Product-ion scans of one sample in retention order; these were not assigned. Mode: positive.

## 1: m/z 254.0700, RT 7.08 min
73.8767[33] / 83.9491[34] / 87.9072[999] / 97.9434[34] / 102.0229[183] / 106.9258[35] / 114.0778[89] / 116.0063[123] / 129.9087[422] / 138.8949[52] / 144.0182[51] / 147.9670[648] / 158.0594[67] / 161.9443[570] / 163.9034[63] / 170.0394[264] / 176.1157[77] / 179.9192[478] / 188.0968[33] / 190.0806[62] / 194.0130[37] / 208.1319[63] / 210.1907[40] / 212.0021[59] / 220.0895[55] / 235.1186[206] / 235.9837[548] / 236.9701[53]

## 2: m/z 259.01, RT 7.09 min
167.1324[129] / 168.1102[66] / 172.9945[138] / 184.0987[79] / 186.0789[108] / 187.1228[94] / 194.1922[62] / 198.0491[130] / 199.1139[94] / 200.0098[92] / 201.0973[59] / 203.0322[84] / 212.1648[105] / 213.0499[330] / 214.0871[287] / 215.1992[123] / 216.1335[66] / 217.0996[116] / 222.1518[61] / 223.0581[86] / 228.1429[64] / 229.2749[111] / 230.2069[148] / 231.1099[238] / 237.0336[116] / 240.1075[823] / 241.0340[999] / 242.0687[283]

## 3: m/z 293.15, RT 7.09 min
193.1722[24] / 203.2461[22] / 204.1857[21] / 206.1154[27] / 215.1493[47] / 219.0688[26] / 227.1149[35] / 230.1556[24] / 231.2502[58] / 232.2146[65] / 233.0841[45] / 234.2212[23] / 246.1297[45] / 247.0918[147] / 248.1390[129] / 249.0644[93] / 250.1574[21] / 256.0544[21] / 257.1048[55] / 261.1400[41] / 263.0361[30] / 265.0869[101] / 274.1488[206] / 275.1774[999] / 276.0561[101] / 284.2356[25] / 293.1491[262]

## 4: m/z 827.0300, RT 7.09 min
381.1636[69] / 438.2177[85] / 490.9995[91] / 499.1149[88] / 525.6345[93] / 563.8418[142] / 589.2794[72] / 621.3018[129] / 624.7438[165] / 711.9291[72] / 716.2006[89] / 729.1356[115] / 745.1550[95] / 747.2510[71] / 748.4363[154] / 751.4773[151] / 762.0813[105] / 764.2842[156] / 782.3956[114] / 783.2281[245] / 791.1979[419] / 792.5915[100] / 795.5593[78] / 808.2413[561] / 809.1073[999] / 810.2090[343] / 818.3869[111] / 819.3378[76]

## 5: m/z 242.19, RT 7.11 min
85.9961[22] / 182.0924[73] / 189.1316[23] / 196.1117[27] / 200.1409[130] / 207.1555[75] / 224.0852[999] / 225.1666[24]

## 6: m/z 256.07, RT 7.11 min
87.9503[542] / 89.0310[66] / 102.0062[112] / 113.9912[76] / 116.0394[97] / 129.9269[136] / 132.0316[64] / 147.9920[191] / 149.0624[82] / 150.0299[364] / 161.9122[171] / 163.9717[130] / 172.0092[72] / 179.9807[119] / 181.0303[85] / 182.0253[536] / 196.0155[189] / 209.1124[347] / 210.0543[162] / 212.0440[100] / 213.1015[66] / 220.1105[105] / 223.0997[72] / 224.9124[64] / 228.1121[75] / 237.0384[489] / 238.0994[999] / 238.9260[201]

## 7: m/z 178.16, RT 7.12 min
69.8838[31] / 83.9291[999] / 95.9386[27] / 118.9651[25] / 122.1191[33] / 124.0784[24] / 131.9470[56] / 136.1679[155] / 142.0032[23] / 149.1443[27] / 150.0433[178] / 151.0590[77] / 159.9847[292] / 161.1577[113] / 163.2031[42] / 169.0377[46]

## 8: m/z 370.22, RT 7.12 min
290.1970[25] / 296.2711[26] / 306.0458[25] / 308.0685[56] / 309.1036[31] / 310.1547[51] / 316.2625[27] / 317.1172[20] / 323.3959[21] / 324.1520[77] / 325.1358[59] / 326.2570[95] / 327.1193[37] / 334.0956[145] / 335.0401[53] / 338.1164[55] / 342.1296[46] / 351.2688[140] / 352.1220[999] / 353.1035[280] / 361.0324[30]

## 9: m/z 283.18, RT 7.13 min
88.9681[501] / 132.9501[972] / 163.1272[27] / 177.0345[783] / 179.0941[39] / 195.0759[222] / 196.1260[30] / 204.1694[26] / 209.1294[33] / 211.0948[34] / 220.9321[120] / 222.2012[48] / 222.9747[54] / 224.1149[43] / 225.0863[101] / 237.1471[182] / 238.2129[33] / 239.0870[210] / 240.1328[71] / 241.1244[51] / 247.1214[132] / 250.9826[29] / 254.1916[34] / 255.0511[107] / 264.2748[184] / 265.1492[999] / 266.0263[148] / 274.1461[56]

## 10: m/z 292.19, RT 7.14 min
138.0123[30] / 176.0866[36] / 189.9732[29] / 191.9999[27] / 202.1462[28] / 204.0350[31] / 205.9908[57] / 218.1244[29] / 228.1477[30] / 230.1498[79] / 230.9617[28] / 232.1198[116] / 233.0011[40] / 234.1865[28] / 246.1241[195] / 247.3131[42] / 248.1587[199] / 249.1362[27] / 250.2010[35] / 255.9794[84] / 260.2066[40] / 262.1331[38] / 263.2488[41] / 264.2027[55] / 273.1021[40] / 274.0585[999] / 275.0747[201] / 283.1059[30]

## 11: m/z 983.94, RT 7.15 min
394.7107[62] / 488.5881[57] / 489.0940[71] / 505.2429[57] / 509.2227[134] / 529.2364[99] / 546.0938[66] / 662.2502[51] / 719.9858[78] / 732.3384[58] / 745.4633[60] / 778.5081[56] / 793.2200[59] / 811.4733[78] / 833.9292[59] / 855.6312[103] / 891.4713[54] / 903.1265[120] / 917.2043[109] / 919.2952[111] / 921.0413[196] / 930.3281[69] / 936.4641[171] / 939.3579[234] / 944.9722[58] / 953.0024[99] / 965.1368[999] / 965.8442[91]

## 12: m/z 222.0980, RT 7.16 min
87.9155[81] / 97.9492[161] / 115.9331[356] / 129.9529[453] / 144.0082[131] / 146.9044[25] / 147.9528[275] / 161.9564[23] / 204.0254[999]

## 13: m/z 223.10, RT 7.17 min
87.9578[89] / 98.0134[156] / 115.9710[405] / 117.0245[48] / 129.9456[470] / 131.0116[66] / 144.0202[142] / 145.0384[26] / 146.9772[28] / 147.9631[278] / 149.0694[43] / 161.9595[24] / 204.0854[999] / 205.0561[258]

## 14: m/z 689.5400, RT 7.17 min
346.1288[36] / 397.0612[32] / 431.1307[30] / 463.2601[35] / 481.2806[45] / 511.3275[37] / 588.6341[34] / 591.2176[55] / 602.3574[45] / 610.5664[30] / 618.1925[36] / 626.9149[75] / 628.1853[92] / 635.1066[33] / 635.9578[72] / 644.2610[31] / 645.0763[147] / 645.5947[63] / 646.3708[37] / 652.8701[129] / 653.4291[57] / 654.2014[41] / 666.6740[42] / 667.1855[30] / 671.2698[999] / 672.0800[359] / 677.5090[59] / 678.3123[71]

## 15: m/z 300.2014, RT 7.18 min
227.1718[27] / 228.1786[26] / 239.1738[27] / 240.0342[31] / 241.2485[36] / 242.0794[27] / 243.1011[23] / 255.0620[149] / 256.1459[75] / 257.0777[96] / 258.2530[26] / 265.1883[72] / 269.0177[31] / 271.1563[25] / 272.1213[49] / 273.0826[47] / 282.0865[39] / 283.0393[910] / 284.0910[999]

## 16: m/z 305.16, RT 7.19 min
146.0777[85] / 206.1967[103] / 218.2329[38] / 219.0682[34] / 232.1160[47] / 242.1971[62] / 243.1879[50] / 244.0908[64] / 245.1304[66] / 247.2236[42] / 258.2473[51] / 259.0998[147] / 260.1084[119] / 261.0828[240] / 262.0523[193] / 263.1503[56] / 268.2015[46] / 269.1137[98] / 269.9818[44] / 273.0695[37] / 274.1619[39] / 275.1209[43] / 276.1697[39] / 277.2379[67] / 286.2139[259] / 287.0848[999] / 288.1765[288] / 296.2052[118]

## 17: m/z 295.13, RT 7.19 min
119.9812[185] / 166.0296[999] / 194.0834[47] / 195.1052[37] / 207.1478[31] / 208.1248[27] / 232.1336[47] / 233.1481[58] / 234.1639[38] / 235.1512[39] / 236.0784[31] / 238.2298[26] / 247.1999[29] / 248.1693[46] / 249.0782[121] / 250.1076[44] / 251.0570[106] / 251.9674[20] / 258.2151[26] / 258.9966[62] / 263.0997[45] / 265.0662[40] / 267.1074[38] / 276.1656[222] / 277.1009[703] / 278.0789[141] / 295.1317[95]

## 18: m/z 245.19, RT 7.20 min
85.9322[952] / 132.0564[75] / 146.1511[28] / 156.0614[61] / 158.0576[64] / 170.9818[33] / 172.0586[62] / 173.0932[57] / 173.9886[64] / 185.0198[135] / 188.1067[27] / 189.0392[46] / 199.0903[322] / 200.0556[157] / 200.9069[156] / 202.0524[134] / 202.8886[31] / 203.9945[81] / 209.0940[140] / 215.9529[57] / 217.0743[537] / 218.0882[73] / 224.8755[32] / 227.0651[999] / 228.1478[241] / 230.1465[27] / 230.9385[56] / 243.1795[29]

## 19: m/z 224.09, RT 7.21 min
87.9177[60] / 97.9506[160] / 98.9481[45] / 115.9814[328] / 117.0529[128] / 129.9385[275] / 130.9880[162] / 131.9229[178] / 143.9878[68] / 145.0145[52] / 145.9713[56] / 147.9774[146] / 149.0318[112] / 149.9884[135] / 163.0520[22] / 163.9500[26] / 165.0741[21] / 178.0320[27] / 205.0119[622] / 206.0363[999] / 207.0553[22]

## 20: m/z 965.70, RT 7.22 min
305.2287[88] / 332.2143[73] / 353.0736[61] / 417.3257[76] / 420.1190[117] / 433.3050[64] / 514.2562[78] / 535.3835[63] / 587.0019[55] / 590.3059[86] / 627.2686[72] / 655.1478[80] / 656.7992[94] / 662.2338[69] / 693.1182[120] / 694.9897[65] / 704.2345[99] / 748.0892[148] / 823.1822[66] / 829.0870[85] / 856.3043[114] / 892.9562[321] / 921.0079[213] / 921.5907[60] / 930.0112[118] / 947.0731[854] / 948.1604[87] / 965.7086[999]

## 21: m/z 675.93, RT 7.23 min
507.7588[60] / 569.1833[46] / 577.3237[67] / 587.2551[47] / 588.3218[58] / 593.2968[47] / 595.1989[54] / 595.9830[100] / 603.2665[44] / 613.2894[97] / 614.3436[82] / 615.4263[45] / 616.2820[47] / 625.4483[53] / 628.2155[50] / 629.0856[43] / 631.1554[160] / 632.2990[187] / 635.1481[54] / 639.0741[172] / 639.6187[57] / 640.2538[140] / 647.4398[47] / 657.1204[999] / 658.2644[670] / 658.9866[53] / 666.3214[132] / 667.2584[71]

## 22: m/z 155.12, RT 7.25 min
66.9027[25] / 72.9159[999] / 82.9383[21] / 84.9948[22] / 85.9740[26] / 92.9779[56] / 95.0172[304] / 97.0059[228] / 98.8886[95] / 108.9909[346] / 109.9408[91] / 110.9566[92] / 111.9139[51] / 112.9977[152] / 113.9717[177] / 124.9649[40] / 125.9391[39] / 126.9874[181] / 133.0625[21] / 136.9708[900] / 138.0292[118]

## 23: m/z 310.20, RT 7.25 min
166.1774[34] / 192.0460[26] / 194.0882[23] / 196.0998[39] / 212.0502[49] / 220.1703[32] / 222.1731[32] / 232.0614[111] / 233.1291[113] / 234.1365[25] / 242.1081[23] / 246.0522[29] / 248.1452[170] / 249.2421[26] / 250.1645[72] / 251.0843[24] / 252.3039[40] / 263.1939[25] / 264.0594[315] / 265.1173[34] / 266.1031[233] / 274.1866[79] / 278.1483[33] / 280.2956[37] / 282.0827[63] / 291.2234[41] / 292.1555[999] / 293.0638[123]

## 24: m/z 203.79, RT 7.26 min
98.0894[42] / 125.9559[32] / 129.9935[219] / 135.1250[26] / 143.0247[24] / 144.0447[44] / 146.9776[26] / 156.9837[41] / 157.9973[50] / 159.0323[32] / 160.0285[48] / 160.9924[64] / 162.0950[81] / 168.1012[52] / 169.0315[20] / 172.0092[23] / 174.0002[48] / 175.1445[43] / 176.0846[129] / 180.0964[21] / 185.0078[999] / 186.0130[334] / 186.8677[28] / 189.1113[42]

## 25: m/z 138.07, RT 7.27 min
67.9449[35] / 70.0125[97] / 71.9678[87] / 81.9867[205] / 83.9663[36] / 88.1145[42] / 93.1233[22] / 94.8836[155] / 95.8955[754] / 96.9137[327] / 98.0572[84] / 101.9140[169] / 108.1165[64] / 108.9627[25] / 109.9912[709] / 110.9725[278] / 119.8665[999] / 121.0288[526] / 122.0234[37] / 123.1470[108]

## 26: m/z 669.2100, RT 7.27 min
327.3276[36] / 410.4207[56] / 460.7699[32] / 463.5294[37] / 588.9091[64] / 592.7144[38] / 598.2321[32] / 606.3539[36] / 607.1168[99] / 610.2289[146] / 615.1760[48] / 618.9838[51] / 622.4131[45] / 623.2181[74] / 624.3735[83] / 625.1534[292] / 626.0582[65] / 632.5028[35] / 633.2281[311] / 634.2030[109] / 636.3304[35] / 643.1760[81] / 647.0805[107] / 650.3374[330] / 651.1478[999] / 652.0068[222] / 659.4962[82] / 660.3326[62]

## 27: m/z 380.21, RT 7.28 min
196.0516[66] / 224.0675[21] / 250.1013[23] / 263.3261[20] / 290.2198[29] / 292.1840[53] / 306.2137[47] / 308.3499[21] / 316.0495[47] / 317.2206[22] / 318.1176[66] / 320.1813[85] / 321.2440[38] / 327.0422[21] / 334.1168[358] / 335.2264[31] / 336.1020[133] / 337.1514[27] / 338.1505[31] / 344.1426[114] / 344.9936[50] / 348.1078[37] / 352.0634[55] / 361.6641[31] / 362.1724[999] / 363.1132[195] / 370.6533[30] / 371.3831[51]

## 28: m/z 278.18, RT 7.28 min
103.0300[26] / 147.9216[22] / 156.0235[73] / 174.1213[830] / 190.1151[28] / 192.1630[28] / 202.1677[27] / 204.0962[33] / 205.0285[33] / 206.2268[23] / 214.0235[26] / 215.0638[25] / 215.9802[47] / 217.9972[86] / 219.1800[31] / 220.1586[32] / 232.0913[161] / 233.1810[34] / 234.1640[155] / 235.2110[44] / 236.0665[191] / 242.1672[81] / 246.1550[70] / 248.1892[29] / 250.0693[78] / 260.0965[999] / 261.0071[148] / 268.9400[52]

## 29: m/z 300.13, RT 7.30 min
155.0029[126] / 158.1455[26] / 185.1750[32] / 210.1083[21] / 226.0488[35] / 238.0517[24] / 239.1868[55] / 240.0936[66] / 241.1042[25] / 253.1658[44] / 254.0829[999] / 255.1934[82] / 256.0973[141] / 257.1689[24] / 258.1906[20] / 264.0913[92] / 267.0529[21] / 268.0228[27] / 269.0975[21] / 272.0270[32] / 281.1267[151] / 282.1352[554] / 283.0461[237]

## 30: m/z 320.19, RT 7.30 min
176.0866[291] / 177.1485[38] / 191.9803[33] / 201.0147[184] / 220.1596[34] / 230.1501[54] / 232.0886[31] / 232.9952[24] / 233.9873[38] / 246.2026[32] / 256.1836[38] / 258.0955[111] / 258.9912[29] / 260.0753[84] / 262.1010[93] / 273.1466[25] / 274.1021[185] / 275.1277[23] / 276.0995[233] / 278.2799[30] / 284.2137[109] / 285.1995[47] / 288.0809[34] / 290.0671[24] / 292.2419[72] / 302.1133[999] / 303.0501[280] / 310.9745[38]

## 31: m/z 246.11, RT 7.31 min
186.1074[24] / 187.0903[36] / 200.0091[70] / 201.1988[22] / 202.0861[90] / 204.0186[21] / 218.1543[35] / 228.0700[999] / 228.9966[47] / 236.8558[66]

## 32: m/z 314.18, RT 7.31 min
236.2145[25] / 239.9830[36] / 241.9998[21] / 252.2130[45] / 254.1245[72] / 255.1464[55] / 268.1184[69] / 268.9988[25] / 270.2196[61] / 278.0224[85] / 279.0645[22] / 282.1335[30] / 284.1426[35] / 286.1894[30] / 296.1569[713] / 297.1218[999]

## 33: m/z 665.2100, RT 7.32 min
283.2787[48] / 337.2337[33] / 411.3394[31] / 449.7349[40] / 518.9471[41] / 559.2056[35] / 575.1411[47] / 577.3808[30] / 585.1625[46] / 598.2972[37] / 601.4024[49] / 603.2017[36] / 604.4827[50] / 618.2750[30] / 619.0726[102] / 621.1836[398] / 626.6696[41] / 628.3304[51] / 629.1561[197] / 635.0094[40] / 635.5922[46] / 636.1602[38] / 645.9221[98] / 646.4655[145] / 647.2115[999] / 648.1917[201] / 653.5176[29] / 656.3888[29]

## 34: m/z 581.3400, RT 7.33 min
476.2268[35] / 491.4698[49] / 499.1440[50] / 500.8443[31] / 509.3240[29] / 514.9925[46] / 516.3862[38] / 519.2383[100] / 520.1657[51] / 521.2306[35] / 526.4409[33] / 526.9502[52] / 535.1926[76] / 536.1293[70] / 537.1976[242] / 538.1926[75] / 540.8586[42] / 545.0739[194] / 545.9911[122] / 548.9479[44] / 550.2083[32] / 550.7743[37] / 552.5673[64] / 563.1074[999] / 564.0710[533] / 565.1933[30] / 568.7090[37] / 572.0151[109]

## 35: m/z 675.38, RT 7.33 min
339.3845[33] / 366.2112[61] / 453.2566[34] / 509.9957[37] / 530.6545[32] / 540.5887[37] / 548.2551[36] / 594.2787[33] / 595.3424[121] / 613.1475[127] / 613.8782[45] / 614.7693[45] / 620.2755[40] / 621.4204[71] / 629.1887[72] / 630.1561[49] / 631.1581[237] / 632.1212[66] / 633.4949[33] / 638.9653[164] / 639.7314[34] / 640.3864[48] / 645.3388[63] / 648.3016[31] / 657.0208[999] / 657.5365[141] / 658.2960[314] / 666.2679[114]

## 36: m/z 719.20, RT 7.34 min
386.7114[46] / 396.1578[60] / 538.3912[41] / 563.2112[44] / 567.2498[36] / 588.0689[60] / 589.0400[32] / 613.3610[31] / 622.1159[38] / 627.1150[31] / 636.5011[47] / 639.1530[57] / 654.8169[82] / 656.3778[55] / 657.2853[45] / 665.1251[34] / 673.2159[47] / 675.3821[163] / 683.0493[219] / 684.0827[38] / 686.7500[56] / 694.0271[35] / 696.5709[40] / 700.2537[322] / 701.0458[999] / 702.1613[194] / 709.1621[41] / 709.9896[39]

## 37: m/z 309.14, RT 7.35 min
182.1535[21] / 190.1401[21] / 205.2060[22] / 245.1318[30] / 246.0398[20] / 247.0891[76] / 248.0835[44] / 249.2169[55] / 250.2226[31] / 262.1246[59] / 263.1188[81] / 264.1346[37] / 265.1402[999] / 272.1411[27] / 273.1245[61] / 277.1006[42] / 280.0625[24] / 281.0194[30] / 290.2154[303] / 291.1423[576] / 292.0960[125]

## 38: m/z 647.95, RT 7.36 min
309.2706[43] / 492.2659[41] / 501.1463[36] / 549.0648[65] / 560.2375[37] / 566.0818[49] / 567.2079[36] / 568.3123[43] / 577.0662[35] / 584.4869[35] / 585.3182[45] / 586.3566[85] / 587.3537[114] / 589.1322[37] / 594.9958[65] / 601.8524[41] / 603.2180[118] / 603.9588[94] / 604.5031[82] / 605.2410[40] / 611.1052[111] / 612.2226[136] / 612.9707[61] / 620.2466[65] / 629.1660[999] / 630.1762[978] / 631.0969[116] / 638.7492[55]

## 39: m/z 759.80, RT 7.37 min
401.3046[62] / 404.2994[56] / 413.3278[48] / 499.2585[49] / 601.3842[72] / 617.3073[52] / 652.2595[54] / 653.1816[56] / 654.7563[50] / 671.1780[60] / 679.3751[71] / 695.0083[56] / 697.1243[65] / 698.2891[133] / 705.9072[63] / 713.2177[61] / 713.9186[84] / 715.2631[354] / 716.4308[190] / 723.0530[88] / 724.3636[135] / 729.1405[50] / 736.7973[62] / 738.0039[152] / 741.0952[967] / 742.0349[999] / 750.2534[48] / 750.9235[123]

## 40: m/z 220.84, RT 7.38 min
146.9395[20] / 150.0413[59] / 150.8462[23] / 157.0585[22] / 159.1452[21] / 160.1186[57] / 161.1924[20] / 163.0492[40] / 163.9526[43] / 164.9399[20] / 174.0948[52] / 174.9927[75] / 176.0916[45] / 176.9652[45] / 178.0817[59] / 179.0052[51] / 192.1357[50] / 193.0850[70] / 202.0829[999] / 203.0334[606] / 204.1322[45] / 204.9932[35] / 211.7990[23]

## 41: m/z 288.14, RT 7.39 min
226.0216[32] / 228.0491[80] / 234.0672[52] / 238.1687[21] / 242.1732[65] / 243.1816[36] / 244.0961[87] / 252.1089[999] / 258.0147[21] / 259.0799[21] / 260.2554[40] / 269.1927[51] / 270.1520[695] / 271.0525[131] / 273.2206[28] / 279.7570[25]

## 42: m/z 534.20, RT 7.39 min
371.8953[21] / 415.2835[22] / 445.0892[29] / 446.2204[21] / 452.1102[62] / 453.0609[25] / 458.0421[29] / 462.2199[24] / 463.0860[23] / 470.1630[33] / 471.2588[44] / 472.1977[55] / 474.2535[44] / 475.2857[48] / 481.1312[52] / 488.0724[41] / 489.0910[114] / 490.2423[150] / 498.1431[152] / 498.9738[184] / 502.2282[46] / 515.2880[87] / 516.1448[999] / 517.1199[336] / 524.7469[47] / 525.3112[80]

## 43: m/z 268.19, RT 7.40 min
180.2120[23] / 194.0565[42] / 204.1068[30] / 206.1824[48] / 207.1171[26] / 208.1049[91] / 210.1589[52] / 213.8453[20] / 222.1231[233] / 223.0057[21] / 224.1463[127] / 226.0615[31] / 232.0556[81] / 236.2198[55] / 240.1912[27] / 250.0926[999] / 251.1391[124] / 259.1869[29]

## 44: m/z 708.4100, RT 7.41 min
226.2578[38] / 435.1102[36] / 518.0062[33] / 527.4231[37] / 530.1204[37] / 555.6857[38] / 571.3735[34] / 590.1126[43] / 600.4551[35] / 617.2394[62] / 621.3677[64] / 628.0638[41] / 643.9325[32] / 646.2267[33] / 654.9329[150] / 662.9871[35] / 664.1327[209] / 665.4480[48] / 672.2399[138] / 673.0867[197] / 674.3008[42] / 676.2460[72] / 678.1101[35] / 685.6340[32] / 690.1936[999] / 690.9648[202] / 692.1843[55] / 699.2958[119]

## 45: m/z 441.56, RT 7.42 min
333.1666[22] / 354.0638[27] / 361.0711[46] / 365.1371[22] / 367.2930[33] / 379.1118[53] / 380.1500[65] / 381.1384[53] / 387.1159[33] / 388.1480[24] / 395.0482[79] / 396.1745[86] / 397.1844[119] / 398.1154[115] / 405.1186[129] / 406.1167[129] / 406.9805[27] / 409.0724[47] / 410.2150[27] / 411.1187[24] / 423.0865[999] / 424.0455[665] / 424.9713[64] / 432.0330[30]

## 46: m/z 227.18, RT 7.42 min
100.0788[22] / 152.0465[22] / 153.0891[37] / 155.1346[24] / 167.0076[62] / 168.1234[27] / 180.9837[75] / 182.9467[27] / 183.9725[35] / 191.0859[30] / 195.1645[26] / 197.2101[22] / 199.2214[57] / 209.0429[999] / 209.9599[74] / 217.8072[24]

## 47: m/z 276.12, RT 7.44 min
142.9291[69] / 162.1283[56] / 187.1054[109] / 188.0437[51] / 189.1845[58] / 190.0545[53] / 192.2459[32] / 201.9138[41] / 204.0282[35] / 212.1775[35] / 214.2594[68] / 215.0683[40] / 216.1632[107] / 217.2151[39] / 217.9992[29] / 230.1160[210] / 231.0159[49] / 232.1128[188] / 234.1604[65] / 240.0224[68] / 244.0511[52] / 246.2136[30] / 247.0883[42] / 248.1145[74] / 257.1800[80] / 258.0971[999] / 259.1042[187] / 261.3240[55]

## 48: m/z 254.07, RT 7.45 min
87.9417[385] / 101.9009[192] / 116.0879[82] / 129.9687[143] / 148.0919[208] / 154.9707[158] / 162.0388[155] / 164.1194[39] / 169.9417[108] / 176.1154[33] / 179.9918[209] / 191.0820[44] / 192.1729[74] / 194.0612[47] / 207.0664[47] / 208.0629[79] / 209.0086[44] / 210.1379[48] / 211.9379[58] / 218.0755[51] / 222.0586[49] / 223.0525[36] / 224.9976[44] / 226.1326[61] / 235.1313[211] / 236.0401[999] / 237.0268[102] / 245.0746[58]

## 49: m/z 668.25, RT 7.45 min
299.8266[58] / 328.1151[45] / 376.2747[42] / 396.7602[69] / 409.1496[41] / 424.2210[44] / 497.0694[58] / 502.2131[61] / 530.1546[55] / 543.2865[61] / 560.1514[88] / 588.2473[84] / 605.5560[53] / 606.2414[109] / 615.2323[58] / 623.1415[132] / 624.1914[370] / 625.2781[96] / 628.7904[54] / 631.9210[104] / 632.6581[77] / 633.1828[65] / 635.8644[97] / 638.3817[58] / 649.4036[255] / 650.1531[999] / 651.1402[534] / 659.1068[44]

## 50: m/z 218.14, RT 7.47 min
147.0968[22] / 162.1759[30] / 168.1228[33] / 172.0811[104] / 173.0090[33] / 174.1704[44] / 175.0722[26] / 176.0245[67] / 176.9520[25] / 183.0556[999] / 186.0349[60] / 187.1969[20] / 188.1235[39] / 190.0392[77] / 190.9171[38] / 199.9782[270] / 200.9566[695] / 208.9375[48]

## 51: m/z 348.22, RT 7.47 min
229.1124[25] / 232.2332[42] / 244.1129[38] / 246.0019[25] / 258.0633[44] / 259.1351[30] / 260.2144[36] / 266.2010[23] / 268.2464[36] / 274.2685[30] / 275.1246[31] / 283.9700[47] / 286.0938[56] / 287.1243[31] / 288.1985[103] / 289.0771[48] / 290.0590[23] / 300.3622[25] / 302.1862[163] / 303.0991[79] / 304.1991[182] / 312.0772[106] / 313.1031[79] / 316.1017[23] / 320.1908[41] / 330.0919[999] / 331.1462[313] / 339.1459[48]

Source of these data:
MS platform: 7T LTQ FT Ultra, Thermo Fisher Scientific
Study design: Dissolved organic matter in reef seawater was profiled to test how sponge metabolism changes its composition. Seawater entering (inhalant) and exiting (exhalent) two Caribbean sponge species was compared with off reef seawater.
Method: reverse phase LC, positive ESI, FT-ICR
Run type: pooled QC
Title: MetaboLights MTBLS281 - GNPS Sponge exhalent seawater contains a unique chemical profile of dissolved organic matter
